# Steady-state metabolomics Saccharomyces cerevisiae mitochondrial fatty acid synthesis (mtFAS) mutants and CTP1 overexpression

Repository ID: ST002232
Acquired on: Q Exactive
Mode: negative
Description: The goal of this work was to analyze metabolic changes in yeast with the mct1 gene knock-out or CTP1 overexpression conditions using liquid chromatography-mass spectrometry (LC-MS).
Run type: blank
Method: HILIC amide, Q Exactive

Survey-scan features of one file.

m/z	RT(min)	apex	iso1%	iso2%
174.042	6.12	8.1e5	-	-
122.000	6.12	6.9e5	-	-
84.029	6.12	6.4e5	-	-
77.014	6.12	5.9e5	-	-
104.026	6.13	1.2e6	-	-
150.068	6.13	1.6e6	-	-
82.041	6.13	1.6e6	-	-
149.047	6.13	1.4e6	-	-
94.005	6.13	1.2e6	-	-
108.057	6.13	1.2e6	-	-
188.094	6.13	9.6e5	-	-
278.116	6.14	6.2e5	-	-
82.030	6.15	1.2e6	-	-
201.078	6.15	6.5e5	-	-
140.940	6.16	1.6e6	-	-
275.011	6.16	2.2e6	10	43
130.931	6.16	1.9e6	-	-
99.926	6.16	1.9e6	-	-
127.932	6.16	1.6e6	-	-
103.921	6.16	1.3e6	-	-
141.924	6.16	1.1e6	-	-
155.927	6.16	6.6e5	-	-
106.047	6.16	6.7e5	-	-
96.057	6.17	1.4e6	-	-
82.030	6.17	1.3e6	-	-
81.046	6.17	7.1e5	-	-
96.009	6.17	7.1e5	-	-
82.041	6.18	1.7e6	-	-
112.016	6.18	1.2e6	-	-
126.031	6.18	6.4e5	-	-
127.015	6.18	6.0e5	-	-
94.005	6.18	1.7e6	-	-
223.074	6.18	1.0e6	-	-
228.089	6.18	5.9e5	-	-
159.068	6.19	3.0e6	-	-
165.935	6.19	3.1e6	-	-
125.929	6.19	2.7e6	-	-
141.021	6.19	2.3e6	-	-
141.924	6.19	2.2e6	-	-
99.926	6.19	1.6e6	-	-
